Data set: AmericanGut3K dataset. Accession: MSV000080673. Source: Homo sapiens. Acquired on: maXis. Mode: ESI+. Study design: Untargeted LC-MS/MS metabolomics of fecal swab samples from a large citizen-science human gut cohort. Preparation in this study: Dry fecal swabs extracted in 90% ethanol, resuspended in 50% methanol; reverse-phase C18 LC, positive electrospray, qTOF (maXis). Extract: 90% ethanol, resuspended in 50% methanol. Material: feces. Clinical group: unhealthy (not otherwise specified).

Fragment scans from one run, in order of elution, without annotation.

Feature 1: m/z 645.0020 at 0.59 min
**Dominant (above 60% of base peak)** 645.010
**Major (25-60%)** 148.009; 264.037; 337.824; 355.276; 394.754; 424.419; 425.414; 428.392; 439.025; 498.183; 507.557; 558.797; 565.599; 602.382
**Minor (5-25%)** 187.948; 360.875; 423.909; 498.985; 541.151; 603.036; 607.961

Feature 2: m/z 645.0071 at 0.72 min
**Dominant (above 60% of base peak)** 485.809; 516.922; 645.003
**Major (25-60%)** 284.024; 335.943; 351.991; 370.995; 385.776; 464.675; 465.178; 470.824; 483.937; 494.783; 526.866; 549.596; 552.811; 559.643; 561.014; 602.847; 614.740; 615.861; 643.006

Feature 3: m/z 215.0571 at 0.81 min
**Dominant (above 60% of base peak)** 158.921; 190.969; 215.055
**Major (25-60%)** 127.991; 131.981; 145.127; 168.066; 180.060; 191.024; 192.946; 197.087

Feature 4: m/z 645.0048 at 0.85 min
**Dominant (above 60% of base peak)** 222.963; 358.961; 376.841; 436.987; 491.740; 496.779; 506.082; 518.265; 547.541; 554.278; 554.833; 642.783
**Major (25-60%)** 296.773; 350.222; 382.320; 442.927; 479.478; 523.777; 599.987; 604.132; 606.972; 642.242

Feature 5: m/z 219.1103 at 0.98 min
**Dominant (above 60% of base peak)** 217.106; 219.113
**Minor (5-25%)** 115.010; 131.003; 136.926; 142.091; 148.058; 152.968; 195.017; 204.092

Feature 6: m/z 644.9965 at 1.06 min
**Dominant (above 60% of base peak)** 113.097; 183.958; 300.956; 342.848; 394.753; 405.251; 459.033; 500.466; 558.839; 561.788; 616.238; 622.826
**Major (25-60%)** 239.971; 359.785; 512.701; 562.015

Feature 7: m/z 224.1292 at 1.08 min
**Dominant (above 60% of base peak)** 165.056
**Major (25-60%)** 224.130
**Minor (5-25%)** 121.028; 153.991; 166.060
**Trace (below 5%)** 143.958; 150.122; 177.054; 178.091; 194.987; 198.137; 213.982; 217.092

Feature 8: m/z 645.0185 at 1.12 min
**Dominant (above 60% of base peak)** 645.013
**Major (25-60%)** 514.816; 550.937; 572.848
**Minor (5-25%)** 394.895; 399.069; 455.002; 494.667; 504.835; 508.731; 515.067; 522.556; 527.941; 539.955; 540.706; 592.633; 602.016; 613.775; 615.905

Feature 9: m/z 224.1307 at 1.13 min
**Dominant (above 60% of base peak)** 165.055
**Major (25-60%)** 121.028; 224.130
**Minor (5-25%)** 127.977; 166.057; 167.019; 172.952
**Trace (below 5%)** 165.027; 181.130; 205.111; 208.056; 221.039

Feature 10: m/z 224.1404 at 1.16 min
**Dominant (above 60% of base peak)** 165.054
**Major (25-60%)** 121.029
**Minor (5-25%)** 84.075; 159.971; 165.022; 179.130; 199.924; 207.136
**Trace (below 5%)** 120.081

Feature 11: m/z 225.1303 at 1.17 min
**Dominant (above 60% of base peak)** 165.054
**Minor (5-25%)** 97.993; 118.928; 121.029; 134.957; 164.129; 165.030; 166.057; 174.982; 179.875
**Trace (below 5%)** 115.977; 121.919; 141.023; 155.973; 166.010; 179.121; 184.967

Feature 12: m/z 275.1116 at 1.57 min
**Dominant (above 60% of base peak)** 275.112
**Minor (5-25%)** 133.085; 158.934; 172.849; 184.889; 202.999; 216.972; 220.063; 220.938; 234.111
**Trace (below 5%)** 163.006; 181.142; 187.067; 197.151; 198.116; 204.934; 245.945; 250.946; 252.956; 255.886; 259.116
